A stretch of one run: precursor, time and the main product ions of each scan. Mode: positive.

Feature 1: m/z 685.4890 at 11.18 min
mz	intensity %
117.091	45
351.227	35
380.248	48
389.254	69
409.269	90
409.772	40
438.291	72
438.792	45
447.295	91
467.312	100
467.815	44
496.334	60
505.339	79
525.356	43
525.858	35
563.383	57
621.423	78
679.464	72

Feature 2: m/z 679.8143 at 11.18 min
mz	intensity %
117.092	58
351.228	43
365.139	84
380.246	57
389.254	60
409.268	100
409.771	48
438.291	86
438.792	59
447.297	75
467.311	97
496.332	65
505.338	41
525.354	47
554.376	48
676.794	53
677.125	63
677.458	72

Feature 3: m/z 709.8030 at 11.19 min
mz	intensity %
365.138	21
366.143	4
495.268	4
551.335	10
607.402	7
608.406	4
663.461	8
664.462	4
686.807	87
687.141	100
687.475	62
687.811	35
688.143	8
706.153	10
706.487	14
706.817	7
707.158	5
707.499	5

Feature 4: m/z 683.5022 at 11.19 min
mz	intensity %
117.091	48
351.228	42
380.248	83
389.254	78
409.270	97
409.771	51
438.290	100
438.792	69
447.296	91
467.311	99
467.812	57
496.336	91
496.835	40
505.337	58
525.356	56
563.381	55
621.423	60
679.465	84

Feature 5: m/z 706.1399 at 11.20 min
mz	intensity %
365.138	25
366.146	4
409.276	2
495.273	5
496.336	2
551.334	6
552.338	3
607.389	6
608.393	2
663.455	6
686.467	5
686.807	93
687.142	100
687.381	2
687.476	58
687.809	21
688.148	8
702.814	3

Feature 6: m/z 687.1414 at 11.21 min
mz	intensity %
175.134	1
380.248	1
389.255	1
409.269	1
438.291	1
438.794	1
447.297	1
467.312	1
467.815	1
496.334	1
505.337	1
525.355	1
563.383	1
621.423	1
679.465	1
685.443	3
687.142	100

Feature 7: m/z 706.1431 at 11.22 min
mz	intensity %
365.139	18
366.144	4
409.271	3
445.276	2
466.306	3
495.279	6
551.332	3
554.379	3
607.398	3
663.458	4
686.131	2
686.806	90
687.143	100
687.477	57
687.810	19
688.146	8
688.484	3
706.153	58

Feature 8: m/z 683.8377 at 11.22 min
mz	intensity %
117.091	45
313.200	42
380.248	70
380.749	42
389.253	64
409.270	94
409.773	45
438.292	100
447.296	100
467.312	77
467.814	44
496.331	75
496.833	47
505.340	55
525.354	56
563.380	52
621.424	58
679.468	77

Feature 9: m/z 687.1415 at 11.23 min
mz	intensity %
380.249	1
389.253	1
409.269	1
438.291	1
438.794	1
447.296	1
467.313	1
496.332	1
505.341	1
525.353	1
563.384	1
621.424	1
679.467	1
685.441	1
687.141	100

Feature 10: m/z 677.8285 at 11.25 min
mz	intensity %
117.092	44
337.106	31
351.228	42
365.138	81
380.250	69
389.255	63
409.270	87
409.771	45
438.290	100
438.793	41
447.295	78
467.312	92
467.810	55
496.334	91
496.833	41
505.339	41
525.352	45
554.375	39

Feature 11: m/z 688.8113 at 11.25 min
mz	intensity %
686.462	1
686.806	88
687.141	100

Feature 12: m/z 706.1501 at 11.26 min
mz	intensity %
351.225	1
365.137	16
366.141	3
438.285	2
447.302	2
467.310	2
495.271	2
553.370	2
607.396	2
686.805	75
686.977	1
687.140	80
687.282	2
687.476	49
687.810	21
688.142	5
688.486	2
706.152	100

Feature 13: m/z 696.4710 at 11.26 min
mz	intensity %
87.044	5
117.092	6
371.240	4
380.251	5
387.241	4
389.252	4
409.266	6
447.293	4
467.311	6
495.832	4
496.331	5
525.351	6
554.373	4
661.792	4
679.469	5
680.793	5
693.470	4
696.470	100

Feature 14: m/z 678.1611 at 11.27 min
mz	intensity %
117.092	45
175.134	29
337.108	39
351.228	41
365.138	68
380.248	37
389.254	59
409.271	83
409.771	41
438.290	100
438.793	38
447.296	54
467.311	65
467.810	39
496.332	58
496.834	35
505.338	30
525.355	40

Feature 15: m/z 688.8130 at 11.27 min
mz	intensity %
686.461	1
686.806	87
687.141	100

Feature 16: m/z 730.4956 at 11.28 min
mz	intensity %
137.060	4
287.152	4
337.109	5
447.294	3
467.807	3
686.452	11
686.806	21
687.143	25
687.473	11
687.811	14
700.158	4
705.480	5
705.816	9
706.148	14
706.492	15
706.819	10
707.163	3
730.495	100

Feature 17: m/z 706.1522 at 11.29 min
mz	intensity %
115.076	1
365.138	8
366.145	1
380.245	1
409.771	1
445.281	1
466.807	1
467.309	1
496.332	2
505.341	1
554.373	1
621.428	1
686.808	36
687.141	45
687.476	28
687.810	12
688.143	4
706.152	100

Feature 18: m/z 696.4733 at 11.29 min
mz	intensity %
117.091	5
337.110	5
380.247	6
389.254	5
409.272	5
437.280	5
438.290	7
447.297	5
466.307	9
467.311	11
495.321	5
495.831	7
496.336	7
525.350	6
680.799	10
681.131	5
681.471	6
696.473	100

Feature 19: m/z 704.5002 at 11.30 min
mz	intensity %
365.140	38
366.139	6
380.248	8
389.255	5
409.267	13
438.290	9
447.292	7
467.313	12
467.819	6
496.334	7
563.371	5
621.424	8
679.467	5
686.807	100
687.142	80
687.474	44
687.808	14
688.142	6

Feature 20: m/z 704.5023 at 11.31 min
mz	intensity %
365.139	57
389.253	14
409.272	11
438.292	14
447.295	12
467.312	19
496.331	13
496.839	9
505.340	11
525.354	9
563.378	10
621.420	12
679.466	11
686.805	100
687.141	99
687.475	45
687.814	15
688.142	14

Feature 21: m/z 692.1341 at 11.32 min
mz	intensity %
99.081	21
117.091	12
175.137	11
447.292	18
505.336	15
564.387	15
621.419	11
661.461	14
679.468	11
681.149	12
687.138	11
687.468	12
687.808	29
688.143	39
688.482	100
688.810	88
689.146	21
692.141	71

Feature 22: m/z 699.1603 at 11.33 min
mz	intensity %
117.091	6
351.225	6
389.250	7
408.264	6
409.273	13
438.291	13
445.285	6
447.295	8
467.314	11
496.331	7
525.352	6
563.380	6
679.463	6
696.138	83
696.473	100
696.808	81
697.139	32
697.476	19

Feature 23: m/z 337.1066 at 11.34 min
mz	intensity %
69.074	5
97.066	5
97.104	7
109.102	5
111.081	5
111.117	5
121.101	5
128.108	6
163.150	6
193.085	6
198.187	6
277.141	10
279.120	7
279.164	5
296.331	4
335.151	5
335.185	11
337.106	100

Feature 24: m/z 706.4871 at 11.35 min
mz	intensity %
365.137	3
366.143	1
389.255	1
409.271	1
438.289	2
447.297	2
467.311	1
496.335	1
505.339	1
525.357	1
563.381	1
621.427	1
679.464	1
686.807	10
687.139	11
687.475	5
687.810	3
706.488	100

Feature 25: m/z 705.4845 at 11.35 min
mz	intensity %
175.133	3
365.138	15
380.249	3
389.255	4
409.266	5
438.286	5
447.297	5
467.312	7
496.329	4
505.341	4
563.383	4
621.425	4
679.466	5
686.806	29
687.140	27
687.478	13
687.811	7
705.483	100

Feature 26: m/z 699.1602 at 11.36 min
mz	intensity %
115.077	10
380.248	9
409.268	20
438.294	17
438.790	8
447.297	11
467.312	17
467.813	8
496.336	12
505.334	9
525.354	8
554.374	9
679.467	8
696.139	93
696.472	100
696.805	60
697.142	31
697.467	15

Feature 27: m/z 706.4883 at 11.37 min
mz	intensity %
175.133	1
365.137	2
380.250	1
389.255	1
409.272	1
438.292	1
447.294	1
467.311	2
496.331	1
505.336	1
525.355	1
621.422	1
679.466	1
686.807	5
687.141	5
687.475	3
687.807	1
706.488	100

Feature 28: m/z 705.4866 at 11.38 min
mz	intensity %
313.200	5
365.138	14
380.247	8
389.253	7
409.269	10
438.290	10
438.792	6
447.297	6
467.311	9
496.334	8
496.833	5
505.338	6
679.465	7
686.807	18
687.141	22
687.477	13
687.812	6
705.483	100

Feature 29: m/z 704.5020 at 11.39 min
mz	intensity %
365.136	87
380.249	46
389.253	44
409.268	69
438.290	100
438.793	37
447.297	60
467.312	81
496.335	43
496.835	38
505.338	45
525.355	61
563.380	54
621.423	46
679.467	54
686.810	91
687.140	82
687.472	49

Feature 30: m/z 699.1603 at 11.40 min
mz	intensity %
351.229	23
380.248	32
389.253	29
409.270	50
438.290	43
447.296	30
467.311	40
505.341	26
525.353	22
525.853	22
554.374	18
621.427	22
679.465	22
696.137	90
696.472	100
696.807	93
697.136	36
697.476	23

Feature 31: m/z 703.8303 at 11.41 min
mz	intensity %
117.091	45
365.136	65
380.247	66
389.252	64
409.267	90
438.291	83
447.294	100
467.312	86
467.813	43
496.333	95
496.834	52
505.338	67
525.352	72
525.854	41
563.379	59
621.423	53
679.464	82
687.137	55

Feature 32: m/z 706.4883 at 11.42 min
mz	intensity %
365.139	1
380.248	1
389.254	1
409.270	1
438.289	1
438.792	1
447.296	1
467.314	1
467.815	1
496.332	1
505.339	1
525.354	1
621.423	1
679.466	1
686.805	1
687.141	1
687.474	1
706.488	100

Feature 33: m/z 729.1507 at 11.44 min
mz	intensity %
686.800	3
687.144	2
700.152	3
705.478	4
705.819	3
706.153	86
706.350	3
706.487	100
706.823	71
707.159	36
707.492	12
707.817	4
725.160	3
725.493	9
725.602	8
725.836	10
726.170	6
726.592	6

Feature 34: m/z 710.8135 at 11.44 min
mz	intensity %
209.079	1
365.137	6
366.143	2
686.807	9
687.141	12
687.474	7
687.806	4
688.131	1
706.147	1
706.488	6
706.823	23
707.156	100
707.491	68
707.826	34
707.978	1
708.158	9
708.494	2
710.811	14

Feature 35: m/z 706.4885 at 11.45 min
mz	intensity %
365.137	1
380.248	1
389.255	1
409.269	1
438.291	1
438.792	1
447.296	1
467.314	1
496.333	1
505.338	1
525.353	1
525.859	1
563.379	1
621.425	1
679.468	1
686.809	1
687.144	1
706.489	100

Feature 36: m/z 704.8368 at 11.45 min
mz	intensity %
117.092	47
175.133	51
365.137	65
380.250	71
389.251	79
409.269	81
409.770	45
438.291	100
438.793	48
447.296	76
467.312	91
496.333	86
505.339	68
525.355	57
525.855	43
563.382	48
621.421	66
679.465	93

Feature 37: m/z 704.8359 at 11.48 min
mz	intensity %
117.091	35
365.137	50
380.248	51
389.253	67
409.268	91
409.770	36
438.289	97
438.790	43
447.296	100
467.310	91
467.811	44
496.334	79
505.336	38
525.351	40
554.376	39
563.380	41
621.420	60
679.462	59

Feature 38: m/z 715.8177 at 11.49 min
mz	intensity %
115.077	5
117.088	8
175.136	4
193.083	4
313.195	7
337.107	6
389.267	5
408.271	4
437.278	6
438.287	5
467.326	4
525.350	7
679.449	6
700.483	13
712.477	7
712.811	4
713.343	9
715.819	100

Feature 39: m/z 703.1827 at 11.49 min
mz	intensity %
117.092	40
380.247	66
389.253	71
409.270	75
409.771	49
438.288	100
438.791	52
447.294	89
467.310	100
467.813	49
496.334	82
496.834	42
505.337	55
525.353	50
525.855	38
563.378	56
621.423	54
679.464	78

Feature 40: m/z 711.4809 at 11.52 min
mz	intensity %
365.139	11
366.140	11
380.249	5
409.272	7
679.464	5
686.799	15
687.145	20
687.472	12
706.482	10
706.827	7
707.156	8
707.491	25
707.824	100
708.161	42
708.494	16
708.822	6
709.746	11
711.484	52

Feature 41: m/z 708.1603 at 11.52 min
mz	intensity %
705.814	1
706.153	83
706.488	100
708.157	1

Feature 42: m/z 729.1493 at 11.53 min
mz	intensity %
705.813	1
706.037	1
706.154	89
706.487	100
706.602	2
706.717	1
706.822	72
707.157	33
707.490	13
707.821	4
725.164	1
725.498	22
725.597	1
725.834	29
726.170	25
726.502	12
726.838	5
727.165	1

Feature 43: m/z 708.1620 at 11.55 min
mz	intensity %
706.154	86
706.488	100

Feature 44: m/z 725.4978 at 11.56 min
mz	intensity %
115.075	1
387.235	1
409.268	2
429.285	1
438.292	2
466.303	2
467.308	1
467.812	2
505.340	2
563.373	1
685.436	2
706.155	68
706.487	96
706.822	57
707.157	19
707.492	6
707.820	2
725.498	100

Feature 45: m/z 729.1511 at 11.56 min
mz	intensity %
226.952	2
685.440	1
705.829	3
706.153	81
706.487	100
706.821	66
707.155	30
707.487	13
707.831	4
708.163	2
725.167	2
725.498	31
725.834	50
726.168	47
726.503	18
726.838	9
727.170	3
727.501	1

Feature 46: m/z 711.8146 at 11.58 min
mz	intensity %
337.102	23
365.138	47
366.141	45
686.797	25
687.130	33
687.471	43
700.150	41
700.488	25
706.485	21
706.823	26
707.493	31
707.822	48
708.154	100
708.493	46
709.482	47
709.738	76
709.994	53
711.819	100

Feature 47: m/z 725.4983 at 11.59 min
mz	intensity %
81.033	1
351.226	1
371.241	1
409.267	1
438.288	2
445.283	1
467.812	1
496.330	1
554.876	1
679.466	1
686.449	1
706.153	44
706.488	50
706.569	1
706.821	26
707.157	15
707.483	4
725.499	100

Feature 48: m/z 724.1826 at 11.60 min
mz	intensity %
115.077	4
380.254	3
389.252	4
409.270	6
438.289	4
447.290	4
467.311	5
496.326	4
496.832	3
525.348	5
679.462	4
706.152	98
706.489	100
706.821	51
707.159	18
707.490	6
721.151	6
721.487	4

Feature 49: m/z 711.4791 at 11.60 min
mz	intensity %
365.138	11
366.139	12
367.139	5
467.314	6
687.140	7
700.146	7
700.492	9
706.820	12
707.156	17
707.497	23
707.826	100
708.156	47
708.493	16
708.575	5
709.491	17
709.590	5
709.741	16
711.480	28

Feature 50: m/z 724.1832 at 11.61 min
mz	intensity %
313.202	4
331.210	3
380.246	6
389.254	7
409.268	8
409.764	4
438.295	5
445.279	3
447.295	5
467.313	7
467.812	5
496.332	6
505.338	5
679.468	4
706.154	100
706.486	82
706.821	42
707.155	17

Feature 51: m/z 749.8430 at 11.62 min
mz	intensity %
325.023	4
327.148	4
338.104	3
706.152	24
706.487	30
706.821	23
707.162	11
719.836	7
724.825	14
725.168	13
725.396	4
725.500	33
725.832	57
726.166	35
726.509	11
726.838	5
727.166	4
749.843	100

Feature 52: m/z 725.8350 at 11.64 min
mz	intensity %
380.248	1
409.270	1
438.286	1
438.786	1
447.291	1
467.316	1
467.813	1
496.332	1
505.329	1
679.464	1
706.151	17
706.486	20
706.821	10
707.156	4
707.490	1
707.825	1
724.246	1
725.835	100

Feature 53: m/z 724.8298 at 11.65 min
mz	intensity %
117.091	4
389.250	5
409.272	6
438.290	7
447.296	4
467.311	7
467.809	4
496.331	4
505.339	4
525.349	4
554.373	5
563.378	4
679.464	7
706.152	58
706.488	57
706.821	34
707.156	8
724.828	100

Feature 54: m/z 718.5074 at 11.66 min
mz	intensity %
117.093	12
186.123	14
380.248	18
380.749	12
389.249	13
409.268	21
438.291	22
438.790	11
447.293	19
467.305	23
467.815	14
496.330	24
505.333	12
715.483	90
715.819	100
716.154	80
716.490	38
716.817	13

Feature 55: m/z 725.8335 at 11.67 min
mz	intensity %
380.246	1
409.267	1
438.287	1
438.789	1
447.297	1
467.311	1
496.334	1
505.335	1
525.355	1
554.370	1
563.376	1
583.403	1
679.468	1
706.154	7
706.486	9
706.821	6
707.155	2
725.834	100

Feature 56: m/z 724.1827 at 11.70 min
mz	intensity %
351.226	23
380.248	53
389.254	29
409.270	45
409.770	26
438.287	66
447.294	46
467.310	66
496.331	36
505.340	23
525.352	42
554.377	26
563.381	25
621.421	28
679.466	45
706.151	100
706.486	97
706.823	41

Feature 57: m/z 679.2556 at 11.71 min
mz	intensity %
158.966	4
189.048	3
226.953	4
337.104	38
338.111	12
365.138	100
366.142	15
677.481	4

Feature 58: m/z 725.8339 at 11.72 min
mz	intensity %
380.246	1
389.252	1
409.267	1
438.290	1
438.790	1
447.295	1
467.313	1
467.813	1
496.334	1
505.338	1
525.354	1
554.374	1
679.463	1
706.153	2
706.485	3
706.819	1
707.158	1
725.834	100

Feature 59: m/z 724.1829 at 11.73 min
mz	intensity %
117.092	49
380.245	58
389.253	42
409.269	64
409.771	42
438.288	100
438.794	39
447.293	59
467.312	76
496.335	77
496.833	42
505.341	42
525.352	54
554.374	48
621.424	52
679.465	52
706.149	93
706.491	69

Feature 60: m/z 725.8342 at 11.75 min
mz	intensity %
117.091	1
351.225	1
380.249	1
389.253	1
409.267	1
438.291	1
447.297	1
467.309	1
496.333	1
496.833	1
505.336	1
525.355	1
621.421	1
679.465	1
706.152	1
706.488	1
706.824	1
725.834	100

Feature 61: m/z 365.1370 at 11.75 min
mz	intensity %
90.977	15
123.043	4
158.965	8
163.001	4
163.076	4
221.117	3
237.107	4
243.101	5
244.104	4
251.127	3
295.096	3
309.172	4
365.135	100

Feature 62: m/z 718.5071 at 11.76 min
mz	intensity %
117.092	39
351.229	32
380.249	39
389.250	58
409.269	86
409.770	38
438.290	97
438.791	62
447.292	57
467.310	100
496.334	87
505.334	40
525.352	57
525.853	38
621.421	33
715.486	43
715.814	36
716.151	47

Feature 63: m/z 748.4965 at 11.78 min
mz	intensity %
226.949	2
337.106	1
706.159	2
706.483	1
725.162	4
725.497	81
725.833	100
726.167	69
726.502	28
726.838	13
727.169	5
727.494	1
730.155	1
744.846	12
745.178	11
745.517	6
745.847	1
746.525	1

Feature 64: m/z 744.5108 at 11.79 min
mz	intensity %
216.921	1
226.952	1
337.102	1
379.246	2
409.263	1
724.834	2
725.147	1
725.499	95
725.832	100
725.944	2
726.167	67
726.417	1
726.502	27
726.837	6
727.177	2
740.844	2
741.483	1
744.509	53

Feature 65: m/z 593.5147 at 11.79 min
mz	intensity %
104.992	2
123.040	3
132.987	3
162.012	3
272.953	2
295.100	2
337.104	4
351.212	2
365.137	4
590.439	3
593.513	100

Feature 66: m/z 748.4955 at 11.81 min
mz	intensity %
226.949	2
706.153	1
725.149	1
725.499	87
725.763	1
725.832	100
726.089	1
726.166	68
726.499	33
726.836	11
727.164	4
727.512	2
744.504	1
744.844	17
745.177	12
745.511	13
745.850	5
746.186	1

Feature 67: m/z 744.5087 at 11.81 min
mz	intensity %
115.075	1
158.967	2
409.264	1
438.291	2
496.839	2
505.338	1
679.462	1
725.160	1
725.500	99
725.627	2
725.745	2
725.833	100
726.167	63
726.502	22
726.833	11
727.171	4
740.832	2
744.507	61

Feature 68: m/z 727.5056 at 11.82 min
mz	intensity %
725.160	1
725.498	77
725.833	100
727.507	1

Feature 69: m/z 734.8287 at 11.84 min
mz	intensity %
158.962	5
408.765	5
409.268	5
438.295	6
465.287	5
466.302	5
495.322	8
495.819	4
525.353	4
679.474	5
687.139	4
719.503	5
719.829	5
731.163	8
731.491	10
731.829	7
732.522	5
734.829	100

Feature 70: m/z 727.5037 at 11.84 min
mz	intensity %
725.498	79
725.833	100
727.505	1

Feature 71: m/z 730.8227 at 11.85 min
mz	intensity %
226.952	9
290.157	4
525.360	4
700.484	5
706.150	23
706.492	37
706.824	21
707.151	9
707.494	6
719.828	8
726.164	7
726.509	5
726.838	29
727.168	100
727.502	43
727.838	22
728.189	6
730.825	54

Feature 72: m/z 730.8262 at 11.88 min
mz	intensity %
226.951	9
337.105	4
423.262	4
452.283	5
700.490	5
706.144	12
706.487	21
706.819	9
707.156	6
719.490	4
719.843	4
726.502	18
726.836	34
727.173	100
727.506	55
727.839	21
728.518	4
730.820	31

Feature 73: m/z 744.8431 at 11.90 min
mz	intensity %
380.244	2
409.270	2
447.297	1
467.313	2
467.817	1
496.328	1
525.350	2
563.384	1
612.922	1
725.260	1
725.499	71
725.833	78
726.166	48
726.502	22
726.836	6
727.167	2
737.508	1
744.844	100

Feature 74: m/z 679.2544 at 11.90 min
mz	intensity %
90.975	5
158.964	9
187.991	3
216.923	12
226.950	10
321.129	4
337.106	59
338.104	19
365.137	100
366.141	28
367.143	6
677.479	3

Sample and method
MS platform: maXis
Dose: high
Material: swab
Study: International Space Station Swab Testing - Maxis
Accession: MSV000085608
